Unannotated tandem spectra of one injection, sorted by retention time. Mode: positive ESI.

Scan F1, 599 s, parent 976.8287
100.1134, 6
184.0738, 1
574.4938, 2
609.4417, 4
610.4432, 5
623.5073, 1
629.5286, 1
636.4492, 1
636.4794, 1
662.4756, 3
782.5594, 13
849.6730, 1
850.6968, 1
915.6719, 1
916.6544, 4
959.7272, 1
973.7430, 1
976.8236, 100

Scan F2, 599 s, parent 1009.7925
59.0631, 3
195.0330, 2
815.6378, 2
815.7063, 3
824.7037, 2
849.6947, 2
850.6865, 4
851.6854, 5
924.6994, 11
927.6926, 3
929.6701, 2
949.6606, 5
949.6953, 4
949.7312, 3
950.6765, 3
950.6893, 2
965.6301, 2
1009.7878, 100

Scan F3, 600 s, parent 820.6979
520.4440, 28
521.4503, 57
522.4588, 93
523.4628, 100
524.4734, 34
525.4767, 34
545.4559, 20
546.4587, 74
547.4630, 97
548.4725, 59
549.4771, 68
551.4915, 17
574.4900, 58
575.4944, 88
576.5039, 40
577.5082, 59
603.5223, 23
803.6973, 45

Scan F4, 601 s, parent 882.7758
197.0804, 40
198.0841, 19
261.2226, 4
535.4731, 6
561.4877, 11
583.4702, 11
585.4839, 59
587.5013, 65
589.5176, 6
595.4694, 5
597.4843, 48
599.5032, 12
601.5114, 9
611.4952, 5
623.4988, 9
847.7038, 12
864.8132, 13
865.7119, 100

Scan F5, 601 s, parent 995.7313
116.9694, 4
134.9795, 2
195.0358, 100
647.5170, 1
648.4933, 3
649.5170, 15
650.5192, 21
674.5414, 3
696.5180, 2
697.5237, 1
698.5323, 3
845.7218, 4
849.6846, 3
850.7081, 3
900.6811, 1
936.6462, 1
978.6165, 2
978.7695, 2

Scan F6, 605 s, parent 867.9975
311.2371, 9
313.2795, 9
521.4540, 10
523.4742, 100
549.4819, 26
563.7931, 35
564.8025, 36
565.8121, 21
573.4788, 10
577.5151, 8
579.5264, 32
580.5231, 17
594.5117, 8
595.4744, 40
611.8790, 16
612.8835, 9
623.5014, 26
851.6964, 25

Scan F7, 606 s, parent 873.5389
59.0627, 7
261.2203, 5
572.4727, 8
573.4779, 25
574.4873, 55
575.4941, 93
576.5013, 99
577.5081, 74
578.5117, 53
597.4908, 5
598.4899, 31
599.4926, 70
600.4976, 66
601.5079, 28
602.5125, 26
838.7280, 11
855.7346, 11
856.7365, 100

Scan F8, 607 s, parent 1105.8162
59.0621, 5
195.0368, 25
253.0891, 100
877.7094, 1
911.7291, 1
911.7780, 18
925.7390, 2
1047.7399, 2
1056.8374, 1
1105.8264, 5

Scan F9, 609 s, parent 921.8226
293.2256, 4
311.2380, 7
312.2403, 4
313.2742, 5
574.4886, 4
575.5030, 68
576.5061, 100
599.5017, 6
600.5059, 11
602.5206, 6
622.4890, 5
623.5024, 14
624.5062, 29
647.5026, 15
648.5065, 36
650.5191, 4
904.7450, 36
918.8079, 4

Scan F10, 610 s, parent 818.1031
184.0714, 22
313.2732, 33
521.4547, 63
523.4668, 27
545.4504, 86
545.4745, 20
547.4559, 44
549.4870, 40
551.4964, 100
551.5153, 66
573.4935, 43
575.4876, 39
575.5085, 23
577.5232, 23
760.5817, 26
799.6663, 68
799.6945, 39
800.7701, 36

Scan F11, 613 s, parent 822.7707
521.4532, 13
522.4598, 36
523.4662, 48
524.4744, 52
525.4780, 48
547.4720, 22
548.4748, 79
549.4797, 100
550.4904, 47
551.4938, 54
553.5101, 4
575.5026, 13
576.5062, 49
577.5106, 69
578.5215, 16
579.5238, 18
605.5404, 4
805.7158, 8

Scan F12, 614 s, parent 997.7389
116.9700, 5
134.9791, 1
152.9879, 1
195.0366, 100
575.5057, 2
576.5086, 1
649.5147, 1
650.5148, 2
651.5291, 1
652.5317, 4
847.7767, 1
851.7037, 2
877.7157, 2
937.7184, 2
937.7433, 2
955.7493, 1
980.6860, 3
997.7401, 94

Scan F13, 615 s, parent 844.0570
233.1968, 14
523.4714, 49
544.5521, 24
545.4457, 37
546.5560, 26
547.4700, 95
549.4799, 55
549.5181, 21
571.4756, 52
573.4796, 72
573.4943, 43
575.4930, 16
577.5128, 100
577.5391, 16
599.4987, 30
599.5183, 38
786.5907, 31
827.7369, 52

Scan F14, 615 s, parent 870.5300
285.2219, 8
287.2395, 8
311.2600, 5
313.2744, 19
523.4707, 17
549.4855, 96
551.5042, 100
571.4722, 18
573.4866, 42
575.5009, 42
577.5189, 10
597.4876, 97
599.5020, 38
603.5372, 15
625.5181, 10
835.7121, 6
851.7063, 11
853.7259, 59

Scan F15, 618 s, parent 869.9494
311.2629, 25
523.4678, 26
524.4730, 26
535.4777, 85
537.4859, 75
549.4778, 100
550.5082, 20
551.5017, 33
563.4896, 23
571.4733, 29
572.5725, 29
573.5029, 21
575.5128, 63
596.4636, 23
598.5833, 32
599.4982, 34
811.6461, 27
852.6808, 20

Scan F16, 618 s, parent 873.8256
261.2229, 10
262.2262, 4
263.2386, 9
313.2754, 7
550.4921, 5
573.4877, 46
574.4908, 66
575.5015, 79
576.5048, 100
577.5186, 42
578.5217, 58
599.5024, 70
600.5058, 100
601.5207, 24
602.5211, 46
838.7372, 20
856.7452, 96
870.9656, 10

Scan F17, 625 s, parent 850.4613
239.2370, 2
313.2742, 2
548.4726, 2
549.4863, 24
550.4901, 60
551.4954, 57
552.5053, 37
553.5091, 28
575.5024, 37
576.5053, 100
577.5092, 89
578.5206, 42
579.5237, 35
603.5296, 3
604.5364, 10
605.5387, 9
833.7455, 6
848.0403, 2

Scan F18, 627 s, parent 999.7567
100.1127, 6
116.9686, 5
142.1237, 3
143.1194, 3
195.0364, 92
575.5043, 4
577.5142, 2
601.5105, 3
653.5518, 2
853.7382, 4
879.7303, 2
879.7565, 5
939.7413, 4
939.7762, 2
940.7673, 2
957.7590, 2
982.6910, 4
999.7595, 100

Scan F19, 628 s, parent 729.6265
59.0639, 35
184.0742, 4
614.5496, 5
729.6192, 100

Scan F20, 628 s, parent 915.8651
59.0637, 41
609.8668, 2
610.8721, 27
611.8788, 100
612.8851, 85
613.8905, 34
614.8940, 4
912.8689, 3
913.3978, 1

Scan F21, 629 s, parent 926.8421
577.5146, 17
578.5203, 43
579.5233, 37
601.5184, 22
603.5314, 36
604.5365, 85
605.5408, 81
606.5530, 10
607.5546, 12
624.5067, 18
625.5104, 36
626.5226, 35
627.5271, 77
628.5371, 16
629.5444, 50
652.5366, 24
653.5383, 28
909.7798, 100

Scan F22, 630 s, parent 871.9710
252.2674, 9
369.3488, 35
551.5076, 20
572.4695, 12
572.5601, 11
572.5863, 16
573.4839, 37
574.5032, 20
574.5643, 9
574.5945, 12
575.5033, 100
577.5131, 21
598.4791, 19
598.5854, 11
599.4977, 73
601.5275, 9
854.7411, 11
855.7517, 30

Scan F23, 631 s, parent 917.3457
59.0631, 1
610.8755, 1
610.9179, 1
611.8784, 17
612.8833, 100
613.8905, 75
614.8948, 11
914.3917, 2
917.3412, 87

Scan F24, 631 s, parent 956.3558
59.0626, 7
100.1127, 2
956.3586, 100

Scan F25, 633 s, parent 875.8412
263.2376, 6
313.2737, 5
551.5035, 4
552.5051, 6
573.4860, 5
574.4901, 8
575.5015, 66
576.5042, 89
577.5163, 65
578.5191, 88
580.5358, 7
601.5167, 67
602.5200, 100
603.5338, 9
604.5350, 19
840.7487, 6
858.7596, 36
872.9694, 6

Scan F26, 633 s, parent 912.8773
264.2692, 11
565.5179, 9
576.5069, 10
577.5179, 10
578.5188, 10
591.5331, 100
601.5176, 10
602.5184, 10
608.8601, 23
609.8634, 25
610.8696, 23
611.5041, 9
611.8757, 14
613.5169, 19
614.6251, 12
625.5173, 28
894.8600, 89
895.7737, 28

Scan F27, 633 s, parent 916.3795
59.0633, 4
609.9079, 1
610.8701, 11
611.8784, 100
612.8848, 89
613.8902, 36
614.8951, 4
913.3994, 1

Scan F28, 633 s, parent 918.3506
611.8804, 2
612.8845, 19
613.8892, 100
614.8958, 18
615.8942, 1
915.3966, 2
918.3477, 91

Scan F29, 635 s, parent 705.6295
59.0636, 38
121.1039, 3
161.1321, 2
184.0725, 4
189.1678, 2
203.1793, 4
215.1872, 5
229.1947, 2
233.2263, 2
243.2154, 5
257.2246, 2
259.2412, 3
273.2609, 2
287.2772, 2
368.1650, 3
369.3505, 48
384.3794, 3
705.6296, 100

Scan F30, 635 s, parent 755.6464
59.0643, 34
369.3589, 2
755.6416, 100

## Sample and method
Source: Homo sapiens
Study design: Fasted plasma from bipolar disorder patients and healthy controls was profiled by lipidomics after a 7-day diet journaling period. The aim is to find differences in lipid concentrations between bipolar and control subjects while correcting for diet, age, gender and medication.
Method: positive mode QTOF
Clinical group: bipolar disorder (type I)
Material: fasted plasma
Dataset: Metabolomics Workbench ST000664 - GNPS - Nutritional Psychiatric Illness Studies
Tags: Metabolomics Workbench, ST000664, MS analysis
